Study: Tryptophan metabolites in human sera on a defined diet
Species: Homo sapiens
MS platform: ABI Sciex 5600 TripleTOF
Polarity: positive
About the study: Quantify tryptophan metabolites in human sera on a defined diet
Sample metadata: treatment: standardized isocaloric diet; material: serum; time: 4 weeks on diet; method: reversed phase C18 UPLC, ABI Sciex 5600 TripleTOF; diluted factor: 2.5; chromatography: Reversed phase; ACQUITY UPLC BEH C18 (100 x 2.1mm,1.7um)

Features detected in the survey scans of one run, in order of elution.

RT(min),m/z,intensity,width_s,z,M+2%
14.84,387.298,3.3e2,18,-,-
14.84,490.917,3.0e2,7,-,-
14.84,402.818,2.9e2,34,-,-
14.84,486.367,2.8e2,9,-,-
14.84,445.385,2.7e2,18,-,-
14.84,431.833,2.6e2,16,-,-
14.84,250.204,2.6e2,25,-,-
14.84,497.405,2.5e2,14,-,-
14.84,312.355,2.2e2,14,-,-
14.84,436.661,2.2e2,16,-,-
14.84,349.220,1.6e2,14,-,-
14.84,363.204,1.2e2,34,-,-
14.84,326.416,1.2e2,25,-,-
14.84,425.832,1.1e2,78,-,-
14.84,399.817,9.7e1,44,-,-
14.84,417.275,8.0e1,18,-,-
14.87,494.418,6.6e2,7,-,-
14.87,323.294,2.3e2,37,-,-
14.87,226.204,2.1e2,30,-,-
14.87,419.801,2.1e2,44,1,-
14.87,121.111,1.7e2,16,-,-
14.87,199.189,1.1e2,18,-,-
14.87,422.310,1.0e2,21,-,-
14.87,181.176,7.8e1,25,-,-
14.91,407.289,6.3e2,14,1,-
14.91,208.187,5.0e2,7,-,-
14.91,161.148,3.6e2,12,-,-
14.91,149.146,3.4e2,12,-,-
14.91,231.202,3.3e2,12,-,-
14.91,415.321,2.2e2,21,-,-
14.91,444.385,1.5e2,21,-,-
14.91,437.380,1.3e2,14,-,-
14.91,395.375,1.2e2,12,-,-
14.91,484.380,7.8e1,21,-,-
14.95,283.256,6.1e2,9,-,-
14.95,473.203,5.6e2,9,-,-
14.95,485.369,3.9e2,28,-,-
14.95,240.258,3.6e2,12,-,-
14.95,251.227,2.3e2,28,-,-
14.95,459.306,2.2e2,34,-,-
14.95,327.288,2.0e2,23,-,-
14.95,410.309,1.6e2,9,-,-
14.95,235.193,1.0e2,51,-,-
14.99,411.312,6.5e2,69,-,-
14.99,222.170,6.3e2,7,-,-
14.99,451.360,4.6e2,14,-,-
14.99,368.261,3.7e2,7,-,-
14.99,313.292,3.4e2,7,-,-
14.99,479.389,2.7e2,23,-,-
14.99,163.127,2.6e2,7,-,-
14.99,452.364,2.3e2,21,-,-
14.99,361.314,2.2e2,9,-,-
14.99,385.384,1.8e2,30,-,-
14.99,421.378,1.8e2,25,-,-
14.99,343.234,1.5e2,34,-,-
14.99,377.363,1.4e2,41,-,-
14.99,485.697,1.3e2,16,-,-
14.99,93.077,1.2e2,9,-,-
14.99,181.141,1.0e2,14,-,-
14.99,405.342,1.0e2,18,-,-
14.99,255.258,1.0e2,14,-,-
14.99,153.141,9.1e1,18,-,-
14.99,391.885,8.1e1,23,-,-
14.99,421.343,7.1e1,14,-,-
14.99,328.258,5.6e1,30,-,-
14.99,225.207,5.2e1,32,-,-
15.03,109.110,7.2e2,11,-,-
15.03,294.276,5.0e2,25,-,-
15.03,479.894,3.7e2,18,2,-
15.03,361.208,2.0e2,32,-,-
15.03,460.388,1.6e2,16,-,-
15.03,470.687,1.5e2,18,-,-
15.03,412.816,1.2e2,28,-,-
15.03,53.847,6.7e1,28,-,-
15.07,463.393,2.9e2,14,-,-
15.07,335.294,1.6e2,41,-,-
15.07,405.378,1.4e2,18,-,-
15.07,436.394,1.1e2,34,-,-
15.07,429.373,1.1e2,28,-,-
15.10,185.135,2.4e2,14,-,-
15.10,341.346,2.0e2,18,-,-
15.10,419.300,1.3e2,16,-,-
15.10,123.128,1.3e2,41,-,-
15.10,342.315,1.2e2,28,-,-
15.10,298.309,7.2e1,16,-,-
15.10,52.009,4.5e1,18,-,-
15.14,460.358,5.3e2,16,2,-
15.14,491.356,4.3e2,18,-,-
15.14,473.356,4.0e2,14,-,-
15.14,471.021,3.6e2,7,-,-
15.14,469.034,2.6e2,9,-,-
15.14,476.366,2.4e2,11,-,-
15.14,449.861,2.0e2,11,-,-
15.14,471.877,1.9e2,16,-,-
15.14,486.389,1.9e2,16,-,-
15.14,445.379,1.6e2,30,-,-
15.14,429.385,7.6e1,21,-,-
15.18,295.261,2.1e2,16,-,-
15.18,457.876,1.9e2,16,-,-
15.18,266.281,1.2e2,21,-,-
15.18,375.292,1.0e2,32,-,-
15.18,345.241,8.4e1,18,-,-
15.18,339.324,8.3e1,14,-,-
15.18,391.832,7.1e1,23,-,-
15.18,355.149,6.8e1,21,-,-
15.18,251.154,5.7e1,25,-,-
15.22,328.229,2.6e2,9,-,-
15.22,419.326,2.0e2,14,-,-
15.22,449.361,1.9e2,11,-,-
15.22,457.361,6.2e1,18,-,-
15.26,237.247,6.3e2,16,-,-
15.26,312.288,3.5e2,14,-,-
15.26,219.232,3.2e2,16,-,-
15.26,383.323,3.0e2,18,-,-
15.26,251.227,2.3e2,9,-,-
15.26,174.649,1.8e2,14,-,-
15.26,310.264,1.4e2,12,-,-
15.26,351.295,7.7e1,18,-,-
15.26,385.878,7.4e1,28,-,-
15.30,321.277,4.4e2,12,1,-
15.30,229.167,2.3e2,14,-,-
15.30,240.259,1.4e2,9,-,-
15.30,406.386,9.7e1,25,-,-
15.30,363.332,5.4e1,21,-,-
15.33,275.303,5.2e2,16,-,-
15.33,294.318,3.2e2,21,-,-
15.33,431.440,2.7e2,37,-,-
15.33,461.374,2.1e2,30,-,-
15.33,394.307,1.0e2,12,-,-
15.33,365.355,4.1e1,14,-,-
15.37,491.429,7.1e2,11,-,-
15.37,469.444,6.7e2,11,-,-
15.37,389.310,4.9e2,7,-,-
15.37,419.365,4.6e2,9,-,-
15.37,438.342,3.2e2,16,-,-
15.37,249.210,3.2e2,14,-,-
15.37,365.311,3.1e2,16,-,-
15.37,383.361,2.1e2,30,-,-
15.37,488.388,2.1e2,9,-,-
15.37,117.079,1.9e2,11,-,-
15.37,355.325,1.9e2,32,-,-
15.37,315.326,1.6e2,11,-,-
15.37,375.296,1.6e2,18,-,-
15.37,451.427,1.3e2,9,-,-
15.37,313.180,1.3e2,60,-,-
15.37,416.843,1.1e2,16,-,-
15.37,427.298,9.4e1,25,-,-
15.41,315.291,7.1e2,16,2,-
15.41,316.292,1.0e2,11,-,-
15.41,339.307,4.7e1,21,-,-
15.45,378.871,1.0e2,25,-,-
15.45,229.241,7.1e1,14,-,-
15.49,313.364,2.4e2,12,-,-
15.49,237.246,2.2e2,9,-,-
15.49,344.324,1.8e2,14,-,-
15.49,54.036,1.1e2,64,-,-
15.49,383.863,9.5e1,39,-,-
15.53,277.247,2.9e2,12,-,-
15.53,449.415,2.6e2,25,-,-
15.53,423.819,1.7e2,44,-,-
15.53,383.367,1.4e2,34,-,-
15.53,405.419,1.3e2,7,-,-
15.53,399.822,1.2e2,21,-,-
15.53,296.291,9.5e1,32,-,-
15.53,326.414,7.5e1,32,-,-
15.56,239.175,1.2e2,9,-,-
15.56,391.884,1.0e2,23,-,-
15.56,393.375,9.7e1,14,-,-
15.56,57.056,4.9e1,23,-,-
15.56,84.050,4.6e1,23,-,-
15.60,385.337,5.4e2,12,-,-
15.60,463.393,2.1e2,37,-,-
15.60,424.411,2.0e2,9,-,-
15.60,445.384,1.2e2,7,-,-
15.60,255.225,9.8e1,16,-,-
15.64,407.384,3.2e2,14,-,-
15.64,327.262,3.0e2,16,-,-
15.64,451.415,2.2e2,18,-,-
15.64,379.325,1.6e2,16,-,-
15.64,185.208,1.3e2,16,-,-
15.64,459.360,8.3e1,32,-,-
15.64,107.094,8.2e1,23,-,-
15.64,97.072,7.5e1,41,-,-
15.68,241.242,7.0e2,9,-,-
15.68,441.347,6.9e2,12,-,-
15.68,339.221,6.9e2,18,-,-
15.68,380.253,6.9e2,16,-,-
15.68,157.137,6.9e2,12,1,-
15.68,429.422,6.6e2,21,-,-
15.68,143.120,5.8e2,12,-,-
15.68,489.409,5.3e2,12,1,-
15.68,409.342,5.2e2,14,-,-
15.68,195.194,5.0e2,12,-,-
15.68,181.176,5.0e2,12,-,-
15.68,129.102,4.9e2,9,-,-
15.68,167.159,4.9e2,12,-,-
15.68,163.164,4.8e2,12,-,-
15.68,435.323,4.4e2,18,-,-
15.68,415.321,4.3e2,14,-,-
15.68,341.217,4.2e2,9,-,-
